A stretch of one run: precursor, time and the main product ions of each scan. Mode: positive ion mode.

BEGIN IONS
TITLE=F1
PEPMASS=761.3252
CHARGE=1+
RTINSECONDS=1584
87.1070 10
99.0190 7
126.8500 3
183.9620 100
186.0170 4
479.3860 3
496.4150 4
497.4020 6
505.4221 3
578.6030 4
END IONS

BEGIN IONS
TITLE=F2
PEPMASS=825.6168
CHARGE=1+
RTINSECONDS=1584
86.1021 10
124.9591 3
184.1001 100
184.8490 10
185.2040 2
198.0300 34
199.0441 5
END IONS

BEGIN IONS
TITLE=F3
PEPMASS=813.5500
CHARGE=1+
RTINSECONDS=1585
184.1770 100
185.0200 55
186.0170 36
187.0600 4
END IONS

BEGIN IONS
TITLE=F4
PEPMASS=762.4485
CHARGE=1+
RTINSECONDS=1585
86.9110 37
87.9160 20
88.8611 3
106.0400 2
184.0350 98
185.8690 100
497.4140 3
498.3940 3
579.5521 3
END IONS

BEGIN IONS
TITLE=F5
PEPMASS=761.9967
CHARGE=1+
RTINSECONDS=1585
183.9330 100
497.4460 2
END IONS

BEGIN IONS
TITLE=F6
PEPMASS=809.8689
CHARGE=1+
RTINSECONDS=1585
98.8701 5
106.8880 4
126.1030 23
127.8560 10
183.2330 18
183.8710 100
185.9520 7
507.3881 4
524.4800 5
525.4780 7
END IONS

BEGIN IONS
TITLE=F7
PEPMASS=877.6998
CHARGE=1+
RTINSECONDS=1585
85.9190 12
184.0621 100
460.9430 13
504.0720 14
512.3210 18
621.1950 13
694.4130 17
694.9291 13
760.5630 33
818.4161 16
END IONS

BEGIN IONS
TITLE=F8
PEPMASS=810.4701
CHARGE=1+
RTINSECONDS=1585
87.0740 100
99.0770 57
99.9860 72
105.0590 20
106.9950 20
127.9680 42
341.3020 22
506.4250 39
524.4320 73
526.3660 36
END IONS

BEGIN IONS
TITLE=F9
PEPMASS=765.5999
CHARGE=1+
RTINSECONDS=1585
86.0730 8
87.0640 4
125.0270 2
184.0930 100
185.1331 57
186.0401 77
187.0520 21
188.0090 7
END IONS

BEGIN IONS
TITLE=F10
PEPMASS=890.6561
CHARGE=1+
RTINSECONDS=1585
86.0080 58
184.0431 100
264.0760 33
478.8781 12
504.2560 28
516.5890 16
527.1950 12
530.6561 27
548.5991 21
646.9561 13
END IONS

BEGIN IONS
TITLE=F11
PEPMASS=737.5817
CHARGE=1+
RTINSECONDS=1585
86.0481 4
184.0491 100
185.0370 24
186.0370 19
613.5960 3
END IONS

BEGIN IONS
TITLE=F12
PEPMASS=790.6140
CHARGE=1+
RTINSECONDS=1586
125.0280 3
184.0341 100
185.0320 40
186.0650 35
187.1240 9
731.5730 2
END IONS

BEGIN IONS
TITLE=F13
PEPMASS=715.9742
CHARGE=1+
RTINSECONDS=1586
184.0150 44
356.8541 34
384.7170 100
400.8090 29
426.8661 98
441.6971 31
468.8300 90
510.8021 76
579.0620 48
606.0190 41
END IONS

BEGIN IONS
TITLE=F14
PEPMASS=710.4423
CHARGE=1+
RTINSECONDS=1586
183.9300 11
202.0461 20
216.0170 10
426.3560 9
485.4651 15
518.3531 9
527.4731 9
533.4850 11
569.5701 100
683.5300 14
END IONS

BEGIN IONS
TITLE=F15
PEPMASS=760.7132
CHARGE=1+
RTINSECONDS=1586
183.9581 100
185.9070 66
497.3590 2
END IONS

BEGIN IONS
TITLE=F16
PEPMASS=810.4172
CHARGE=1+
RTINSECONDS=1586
86.9500 93
98.9820 76
99.9550 97
105.0660 30
106.9950 28
126.9270 48
127.9980 48
506.3820 55
524.4630 100
526.3420 51
END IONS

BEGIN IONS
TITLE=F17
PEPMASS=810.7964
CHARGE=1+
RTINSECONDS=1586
87.0540 100
101.0230 19
107.0140 16
126.8300 29
127.9520 31
185.9740 25
507.3910 17
524.4000 24
525.4080 34
527.3641 17
END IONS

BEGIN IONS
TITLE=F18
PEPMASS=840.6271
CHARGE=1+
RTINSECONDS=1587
86.9600 4
124.9711 4
184.0401 100
185.0860 30
186.1390 48
187.1440 10
187.9750 4
214.0660 8
215.0050 3
527.5140 3
END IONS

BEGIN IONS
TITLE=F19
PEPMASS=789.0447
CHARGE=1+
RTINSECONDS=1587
86.0390 8
184.0090 100
184.9960 36
186.1221 23
186.9470 5
END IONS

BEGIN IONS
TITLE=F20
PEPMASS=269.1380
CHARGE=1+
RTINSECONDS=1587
54.9360 35
55.9770 10
57.0000 31
86.0630 10
98.9970 100
100.0220 71
102.9980 12
137.0160 10
158.1111 19
196.1971 12
END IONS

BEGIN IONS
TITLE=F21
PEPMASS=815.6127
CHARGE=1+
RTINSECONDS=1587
86.0631 8
87.1141 4
125.0161 3
184.0600 100
185.0231 56
186.0320 60
187.0780 22
188.0450 9
674.5160 4
END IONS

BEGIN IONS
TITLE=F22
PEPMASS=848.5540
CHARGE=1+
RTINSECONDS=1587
86.0500 15
162.8481 15
184.0520 100
185.0291 4
665.4830 6
789.5800 21
END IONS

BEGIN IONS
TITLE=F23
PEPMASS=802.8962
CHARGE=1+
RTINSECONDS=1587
86.0410 15
183.9951 100
184.8930 6
185.9520 4
478.2041 4
504.4470 4
551.3260 5
621.3850 20
621.7140 19
745.5590 12
END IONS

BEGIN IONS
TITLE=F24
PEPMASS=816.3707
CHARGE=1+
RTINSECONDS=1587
70.9821 4
86.1020 13
163.9771 5
184.0921 100
185.0380 22
186.0981 37
187.1031 13
633.6450 25
675.6520 5
757.6281 19
END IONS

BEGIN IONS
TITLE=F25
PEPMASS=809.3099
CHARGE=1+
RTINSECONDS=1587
95.8780 3
98.8690 3
100.0920 7
127.9340 7
183.1430 19
183.8420 100
341.3830 4
506.4181 7
524.4510 13
526.3690 7
END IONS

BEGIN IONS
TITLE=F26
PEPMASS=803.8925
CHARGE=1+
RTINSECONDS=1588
86.1080 14
146.8661 8
184.1030 57
478.2921 5
489.8990 4
579.4720 4
582.3030 7
621.5050 5
622.6000 100
746.5530 36
END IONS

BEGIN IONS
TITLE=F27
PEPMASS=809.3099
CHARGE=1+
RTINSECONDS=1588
86.1050 9
125.0350 3
146.9760 12
184.0831 100
185.0410 14
604.6120 7
625.5010 3
626.5620 22
750.6041 11
END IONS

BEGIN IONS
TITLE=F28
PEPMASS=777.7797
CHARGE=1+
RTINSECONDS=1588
68.9870 12
86.0430 10
94.9641 10
97.0850 20
111.1520 13
184.0450 100
311.2120 10
388.4110 16
637.5500 69
719.5651 15
END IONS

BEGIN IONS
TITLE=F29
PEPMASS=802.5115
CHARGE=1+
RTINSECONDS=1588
86.1050 10
92.9480 9
145.1740 11
153.9330 10
184.1020 100
184.9480 14
319.3700 10
505.1920 9
526.1570 11
679.1750 9
END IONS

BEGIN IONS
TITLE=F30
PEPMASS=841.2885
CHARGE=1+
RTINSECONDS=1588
86.0900 16
183.9760 100
185.0440 49
186.1520 46
187.1711 17
508.2341 7
526.4710 12
526.9680 7
527.3480 10
700.8181 7
END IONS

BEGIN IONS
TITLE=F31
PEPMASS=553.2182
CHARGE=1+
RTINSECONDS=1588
222.0730 46
225.9790 61
239.2180 48
240.0430 71
241.1190 41
356.6930 45
372.0140 53
384.9181 100
426.8280 98
494.2500 47
END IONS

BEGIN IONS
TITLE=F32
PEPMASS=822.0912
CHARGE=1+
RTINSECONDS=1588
86.0510 11
87.0310 5
125.0180 5
184.0410 100
185.0020 12
526.3380 6
527.3801 4
649.5890 6
650.6271 14
774.6390 8
END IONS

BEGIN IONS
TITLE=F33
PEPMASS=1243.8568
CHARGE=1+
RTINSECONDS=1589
86.0910 59
94.9461 19
104.0701 20
183.9791 79
198.1360 34
506.3450 100
525.2010 34
526.2740 92
526.6890 52
949.8871 29
END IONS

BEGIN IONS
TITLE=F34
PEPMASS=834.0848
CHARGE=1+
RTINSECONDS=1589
86.1181 13
125.0510 4
146.9270 5
184.0791 100
550.3931 3
629.5790 4
649.4031 3
650.5920 9
651.5701 22
775.6321 8
END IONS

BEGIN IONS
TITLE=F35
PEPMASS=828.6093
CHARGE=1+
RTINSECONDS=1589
86.1111 17
124.9590 5
147.0390 11
184.0311 100
184.9550 7
564.3331 3
647.5151 25
647.8750 4
771.2480 3
771.6180 7
END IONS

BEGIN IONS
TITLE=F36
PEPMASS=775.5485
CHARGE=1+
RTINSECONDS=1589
86.0120 29
146.8690 87
184.0110 100
185.0441 16
186.0180 11
197.9740 10
570.5521 44
592.5330 66
651.5430 99
716.5900 40
END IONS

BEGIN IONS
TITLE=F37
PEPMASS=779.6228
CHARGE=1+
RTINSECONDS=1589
86.0630 33
95.0691 15
146.9510 24
184.0921 100
185.0870 15
392.2220 14
596.3911 71
596.7490 66
638.6201 56
720.5811 73
END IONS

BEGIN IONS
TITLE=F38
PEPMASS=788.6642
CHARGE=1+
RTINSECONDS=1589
184.1810 100
184.9700 49
186.0080 19
END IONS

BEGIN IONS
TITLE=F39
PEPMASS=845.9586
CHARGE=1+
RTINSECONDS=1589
79.0720 3
86.1070 14
184.0880 100
185.1080 13
264.2910 3
286.2680 27
312.7510 3
786.0800 3
786.5150 4
786.9050 4
END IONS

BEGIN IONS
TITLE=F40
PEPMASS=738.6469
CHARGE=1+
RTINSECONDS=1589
86.1031 3
183.9800 100
185.0580 24
186.1360 10
313.3690 3
314.2710 7
599.5101 10
END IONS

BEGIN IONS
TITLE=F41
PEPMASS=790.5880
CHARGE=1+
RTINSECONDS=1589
86.0731 7
125.0000 3
184.0800 100
185.0370 41
186.0550 43
187.0791 10
731.6290 3
END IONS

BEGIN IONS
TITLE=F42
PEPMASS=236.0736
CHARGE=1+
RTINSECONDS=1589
57.0391 53
57.9430 13
76.9510 14
95.0240 52
102.0611 10
105.0720 7
141.0320 67
179.1191 11
180.0140 22
219.0380 100
END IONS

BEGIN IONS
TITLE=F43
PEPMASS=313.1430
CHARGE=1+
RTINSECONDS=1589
54.9730 88
71.0790 38
80.9740 55
91.0250 60
92.0840 48
121.0601 43
139.0690 86
149.0160 42
203.1770 79
226.1200 100
END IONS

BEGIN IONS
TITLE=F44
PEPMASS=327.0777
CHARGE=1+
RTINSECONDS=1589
99.0291 25
153.0020 8
154.0220 6
162.0050 5
221.0740 87
225.0250 41
233.0051 9
234.0871 7
239.1290 100
311.2070 6
END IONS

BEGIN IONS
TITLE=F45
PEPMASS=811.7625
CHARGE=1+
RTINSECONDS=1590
98.1290 4
98.9950 2
99.9980 6
183.7870 100
185.9360 4
506.4750 2
507.4470 3
524.4830 4
525.4550 6
527.3740 3
END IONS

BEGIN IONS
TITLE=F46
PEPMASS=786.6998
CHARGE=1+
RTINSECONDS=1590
95.1030 2
126.0680 4
183.9660 100
504.4170 13
522.4210 16
603.6120 7
786.7100 69
END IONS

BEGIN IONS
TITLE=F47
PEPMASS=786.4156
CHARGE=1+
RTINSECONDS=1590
104.8640 5
183.8660 100
505.4190 3
523.4420 3
END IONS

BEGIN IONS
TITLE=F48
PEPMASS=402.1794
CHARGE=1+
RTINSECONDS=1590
99.0130 87
100.0321 40
171.1160 39
221.0990 36
222.0571 59
225.0160 88
225.9731 100
239.0871 65
240.0930 73
296.0110 94
END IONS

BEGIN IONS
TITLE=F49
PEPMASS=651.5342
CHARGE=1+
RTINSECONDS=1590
67.0070 53
71.0551 53
78.9790 49
81.0360 86
85.0790 46
91.0601 61
93.1171 63
95.0810 100
105.0320 43
131.0610 56
END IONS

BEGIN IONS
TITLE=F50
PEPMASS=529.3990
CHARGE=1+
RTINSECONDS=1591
86.0480 6
102.1211 4
104.0571 73
184.0961 100
258.1640 3
346.2810 2
511.4100 17
END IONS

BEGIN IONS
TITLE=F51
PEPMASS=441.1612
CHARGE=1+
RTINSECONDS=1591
96.9991 3
99.0260 100
123.1470 3
159.0340 9
180.9851 6
265.2680 5
352.0930 36
357.0221 4
381.2600 3
385.0731 5
END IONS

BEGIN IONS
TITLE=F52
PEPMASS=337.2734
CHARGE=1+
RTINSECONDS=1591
56.9320 51
66.9830 50
69.0731 58
81.0530 100
83.0680 57
93.0450 26
97.0481 49
108.9891 42
123.1540 27
149.0350 22
END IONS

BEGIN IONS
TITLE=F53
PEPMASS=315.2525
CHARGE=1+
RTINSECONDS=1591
54.9311 38
56.9760 35
81.0210 35
91.0321 56
97.1290 25
121.0551 65
139.0551 100
149.0760 50
203.1320 88
226.0580 49
END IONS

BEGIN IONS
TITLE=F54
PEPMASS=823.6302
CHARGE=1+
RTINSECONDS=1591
86.0640 5
184.1040 100
185.0051 26
186.0450 15
640.4891 3
END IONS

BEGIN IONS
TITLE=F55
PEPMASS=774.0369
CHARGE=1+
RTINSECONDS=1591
86.0401 7
147.0030 8
184.0450 100
185.0350 33
186.0020 15
221.0560 9
239.0820 7
314.2690 39
628.5801 7
650.6210 41
END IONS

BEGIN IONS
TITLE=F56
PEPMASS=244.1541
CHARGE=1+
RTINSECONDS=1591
54.9490 100
57.0450 11
72.9540 31
141.0900 6
159.8750 26
162.1240 6
177.8850 6
188.0130 7
215.8920 14
226.2440 9
END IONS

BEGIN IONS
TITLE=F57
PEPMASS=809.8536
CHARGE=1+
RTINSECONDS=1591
95.8770 3
100.0930 6
183.8390 100
341.3680 4
506.4311 7
524.4380 14
526.3600 7
627.5961 4
END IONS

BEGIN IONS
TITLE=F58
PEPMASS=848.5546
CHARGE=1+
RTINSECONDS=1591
86.0890 21
163.0180 10
184.1001 100
185.0310 8
198.1910 12
577.5240 10
667.3370 16
723.5720 11
782.6050 13
791.5350 23
END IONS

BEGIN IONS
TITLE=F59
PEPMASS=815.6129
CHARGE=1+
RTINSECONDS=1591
86.0940 12
146.9420 16
183.9660 100
185.0390 15
186.1100 16
187.0541 5
611.5060 12
633.2860 4
633.6130 34
757.6940 52
END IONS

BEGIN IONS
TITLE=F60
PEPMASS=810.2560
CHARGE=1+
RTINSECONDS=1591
183.9351 100
525.3870 2
END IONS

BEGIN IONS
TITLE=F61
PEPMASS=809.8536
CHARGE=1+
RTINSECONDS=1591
104.9800 6
183.7750 100
185.8290 4
507.4630 3
524.3890 4
525.4190 5
527.4150 3
628.5790 2
END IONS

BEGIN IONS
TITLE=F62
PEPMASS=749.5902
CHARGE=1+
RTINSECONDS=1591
81.0320 4
95.0870 4
108.9731 4
146.9601 59
184.0840 100
185.1300 12
386.2900 7
603.6281 32
625.5471 74
749.5811 18
END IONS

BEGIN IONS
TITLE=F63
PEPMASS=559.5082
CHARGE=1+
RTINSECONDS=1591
67.0051 25
69.0201 47
81.0630 38
83.0861 27
93.0651 21
97.0971 38
108.9891 27
121.0810 27
135.0550 19
279.1790 100
END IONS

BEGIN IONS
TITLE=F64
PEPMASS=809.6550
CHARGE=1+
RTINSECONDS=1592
86.0800 8
124.9901 2
147.0090 11
184.0611 100
184.9931 11
604.5510 8
625.5750 3
626.6100 21
750.5961 10
809.6620 9
END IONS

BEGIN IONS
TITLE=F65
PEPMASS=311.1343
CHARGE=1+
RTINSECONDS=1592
57.0261 11
68.9771 9
73.0040 19
83.0861 7
91.0710 13
97.1010 8
221.1030 70
225.1071 37
227.0500 7
238.9970 100
END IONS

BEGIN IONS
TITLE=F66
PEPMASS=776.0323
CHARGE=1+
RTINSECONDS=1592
146.8911 38
184.1130 61
355.0150 35
356.9101 40
385.1060 28
441.7430 35
468.9901 32
510.9410 100
592.6561 46
715.9670 34
END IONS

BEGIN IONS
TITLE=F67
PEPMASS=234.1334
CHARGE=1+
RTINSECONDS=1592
55.0031 13
70.9520 11
83.0051 18
89.0240 11
111.0520 53
129.0110 12
154.9751 85
173.0390 96
199.1080 11
217.1281 100
END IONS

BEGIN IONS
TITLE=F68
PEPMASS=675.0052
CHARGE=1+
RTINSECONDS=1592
382.7710 51
397.8310 26
398.4710 22
424.6631 50
439.7661 23
466.7750 60
508.9760 68
523.7120 27
524.0190 21
550.9901 100
END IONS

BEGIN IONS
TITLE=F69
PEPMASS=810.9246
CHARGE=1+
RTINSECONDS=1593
88.0340 26
183.8600 100
506.4651 3
524.4620 6
526.3690 3
627.5840 3
END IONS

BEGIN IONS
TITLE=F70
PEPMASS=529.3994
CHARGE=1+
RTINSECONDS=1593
86.0530 31
104.0711 55
105.0720 19
184.0650 100
184.8441 10
185.2000 12
264.2480 31
369.2930 9
471.1870 27
512.4180 16
END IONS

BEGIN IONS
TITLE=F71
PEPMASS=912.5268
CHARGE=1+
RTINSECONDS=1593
86.0220 40
184.0901 100
241.8271 31
285.8420 49
286.1710 38
308.1050 21
506.3630 72
506.7290 49
526.3051 42
526.6920 34
END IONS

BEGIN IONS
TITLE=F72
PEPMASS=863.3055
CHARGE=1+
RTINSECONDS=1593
104.1050 4
184.0970 61
185.0640 7
286.2740 100
286.8750 3
478.3530 4
504.3670 4
553.2680 2
817.3470 2
846.3690 16
END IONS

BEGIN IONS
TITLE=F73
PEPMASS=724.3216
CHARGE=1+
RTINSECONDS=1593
95.0960 3
119.0391 3
146.8970 9
203.1041 3
279.1960 3
314.3640 100
361.2940 24
364.3430 11
578.5950 4
600.5941 9
END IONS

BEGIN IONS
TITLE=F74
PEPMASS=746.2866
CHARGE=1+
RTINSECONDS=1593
86.0830 4
124.9990 2
146.9181 5
184.0220 100
184.9980 23
186.0181 4
286.2250 38
287.3361 70
601.5760 3
623.4830 13
END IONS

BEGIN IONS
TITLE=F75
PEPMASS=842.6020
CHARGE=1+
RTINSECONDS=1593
86.1200 25
146.9200 22
183.9940 49
504.3000 10
637.5820 15
637.9030 6
659.5131 100
783.5590 90
784.2220 6
842.6000 20
END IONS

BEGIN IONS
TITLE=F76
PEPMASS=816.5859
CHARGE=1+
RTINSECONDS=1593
71.0871 3
86.0740 13
146.9140 12
184.0990 100
185.0240 19
186.0490 17
187.1681 3
611.6331 8
633.4880 34
757.6141 39
END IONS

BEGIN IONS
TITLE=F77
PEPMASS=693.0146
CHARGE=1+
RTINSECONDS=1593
384.9070 29
399.8900 13
426.8170 27
468.9961 19
483.8011 23
484.1820 11
510.8960 37
526.0060 25
553.0560 100
585.0970 28
END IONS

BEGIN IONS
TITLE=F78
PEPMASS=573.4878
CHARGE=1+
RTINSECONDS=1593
67.0990 52
69.0461 44
81.0281 100
94.9921 71
97.0410 29
109.1350 42
123.1110 33
237.1590 25
262.2660 29
556.5720 49
END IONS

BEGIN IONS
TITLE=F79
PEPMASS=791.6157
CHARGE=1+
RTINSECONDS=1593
86.0610 12
87.1100 4
146.9481 4
184.0621 100
185.0320 42
186.0381 33
187.0210 10
188.1160 5
608.5041 11
732.5500 23
END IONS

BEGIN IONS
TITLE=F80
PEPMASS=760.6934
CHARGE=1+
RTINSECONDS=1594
87.0850 31
99.8800 3
183.9370 100
185.9950 3
478.4120 5
496.3810 11
504.4400 5
522.4340 2
577.6150 6
760.6950 65
END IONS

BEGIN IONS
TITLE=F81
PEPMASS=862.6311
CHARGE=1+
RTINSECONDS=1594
86.0531 9
184.1120 100
185.1110 21
186.1410 8
243.9231 4
286.3070 35
287.2580 49
287.9960 5
504.3501 8
847.2640 7
END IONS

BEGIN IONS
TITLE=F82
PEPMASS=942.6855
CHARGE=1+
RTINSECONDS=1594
86.0641 7
184.1030 23
252.2451 7
264.2400 100
282.1350 17
582.6380 7
600.4691 18
600.8210 17
754.6440 5
759.7050 6
END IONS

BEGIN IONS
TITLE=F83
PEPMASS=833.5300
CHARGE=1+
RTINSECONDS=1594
86.0611 11
146.9760 20
184.0220 19
185.0760 3
342.3370 3
628.5811 9
649.6350 12
650.5700 100
774.5680 31
END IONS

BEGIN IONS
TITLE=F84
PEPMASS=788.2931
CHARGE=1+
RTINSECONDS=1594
125.1610 7
185.0310 100
185.9930 39
END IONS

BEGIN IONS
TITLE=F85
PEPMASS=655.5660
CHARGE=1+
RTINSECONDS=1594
81.0150 65
85.0840 54
95.1020 100
105.1020 48
109.1050 46
133.0650 46
203.1960 74
264.2160 75
265.2531 79
638.3411 44
END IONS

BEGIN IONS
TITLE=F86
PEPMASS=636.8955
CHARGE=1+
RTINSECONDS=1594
384.7201 69
428.7900 93
470.8451 100
484.8311 67
485.8951 60
498.7600 60
511.7620 63
538.9920 68
554.9921 60
581.3090 84
END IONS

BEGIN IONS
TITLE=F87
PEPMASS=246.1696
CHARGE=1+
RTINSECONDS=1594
54.9910 14
69.0550 39
97.0320 13
99.1021 7
109.1461 9
110.9521 10
115.1391 100
161.9070 24
228.1201 8
246.1711 32
END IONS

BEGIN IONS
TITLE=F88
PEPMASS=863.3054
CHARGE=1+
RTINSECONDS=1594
86.0950 11
184.0330 49
185.0770 13
186.1241 3
265.1850 3
286.3370 78
287.3051 100
478.3500 4
504.4231 6
847.2261 32
END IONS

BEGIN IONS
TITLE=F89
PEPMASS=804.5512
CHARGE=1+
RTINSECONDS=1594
86.0271 9
147.0511 10
184.1050 25
600.5311 5
621.4431 2
621.7921 2
622.6110 100
746.6321 43
END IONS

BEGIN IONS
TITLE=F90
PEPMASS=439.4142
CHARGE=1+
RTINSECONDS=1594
57.0121 13
66.9520 26
71.0410 3
85.1151 19
95.0210 13
113.1100 32
131.0330 5
327.1350 99
383.1390 100
END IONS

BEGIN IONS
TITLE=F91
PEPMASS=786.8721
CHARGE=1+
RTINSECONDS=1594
87.0660 23
97.0940 2
183.1200 9
183.8560 100
478.4410 4
496.3800 8
504.4350 2
522.4011 2
530.3710 4
603.6121 4
END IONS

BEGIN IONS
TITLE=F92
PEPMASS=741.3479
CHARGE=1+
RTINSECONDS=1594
86.1041 6
184.0851 100
185.0040 28
185.8860 13
313.2670 9
314.2650 89
315.2180 13
600.5231 34
690.4130 4
724.3430 19
END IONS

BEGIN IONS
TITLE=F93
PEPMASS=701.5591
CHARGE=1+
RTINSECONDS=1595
85.9671 4
95.1260 4
184.0341 100
185.0401 15
337.1990 8
338.2040 10
339.3231 11
365.2090 3
561.3630 7
561.7300 3
END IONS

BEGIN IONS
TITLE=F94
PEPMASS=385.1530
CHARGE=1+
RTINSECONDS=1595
73.0410 24
148.9190 41
221.1670 29
223.1250 38
225.0000 71
225.9790 36
227.0350 100
241.0320 46
297.9300 22
301.0840 27
END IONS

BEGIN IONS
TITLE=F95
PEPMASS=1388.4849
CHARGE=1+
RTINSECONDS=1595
104.1431 38
504.6810 48
532.9310 39
574.7480 72
589.8821 68
590.7820 37
616.0330 38
616.8770 77
676.0580 100
699.2220 41
END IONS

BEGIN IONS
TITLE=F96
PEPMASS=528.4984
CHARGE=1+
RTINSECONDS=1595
85.0891 13
86.0281 14
100.1220 4
102.0650 100
104.1301 20
111.0240 4
184.0490 32
311.2740 7
469.2201 7
510.3200 5
END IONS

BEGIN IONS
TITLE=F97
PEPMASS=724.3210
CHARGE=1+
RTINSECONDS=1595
146.9730 28
314.2831 62
315.3330 100
361.4441 20
362.2970 60
364.2191 21
365.2361 24
542.4661 98
601.5140 20
666.4410 89
END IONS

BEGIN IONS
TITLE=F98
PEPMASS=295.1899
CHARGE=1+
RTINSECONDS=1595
57.0081 8
72.9781 22
91.0461 24
95.0711 2
123.1210 2
221.1340 4
222.1931 2
225.0280 100
226.9680 16
228.9570 2
END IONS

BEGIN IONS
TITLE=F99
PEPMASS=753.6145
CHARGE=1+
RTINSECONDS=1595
81.0650 20
95.0770 21
146.9660 26
184.0811 80
203.0600 22
361.2480 100
362.2770 81
390.3020 54
391.2881 45
627.5940 19
END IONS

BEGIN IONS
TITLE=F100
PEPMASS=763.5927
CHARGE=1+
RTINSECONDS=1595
86.0950 5
184.0901 100
185.0260 41
186.0291 29
187.0361 4
286.2690 2
END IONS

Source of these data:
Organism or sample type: Homo sapiens
Instrument: Orbitrap Eclipse
Preparation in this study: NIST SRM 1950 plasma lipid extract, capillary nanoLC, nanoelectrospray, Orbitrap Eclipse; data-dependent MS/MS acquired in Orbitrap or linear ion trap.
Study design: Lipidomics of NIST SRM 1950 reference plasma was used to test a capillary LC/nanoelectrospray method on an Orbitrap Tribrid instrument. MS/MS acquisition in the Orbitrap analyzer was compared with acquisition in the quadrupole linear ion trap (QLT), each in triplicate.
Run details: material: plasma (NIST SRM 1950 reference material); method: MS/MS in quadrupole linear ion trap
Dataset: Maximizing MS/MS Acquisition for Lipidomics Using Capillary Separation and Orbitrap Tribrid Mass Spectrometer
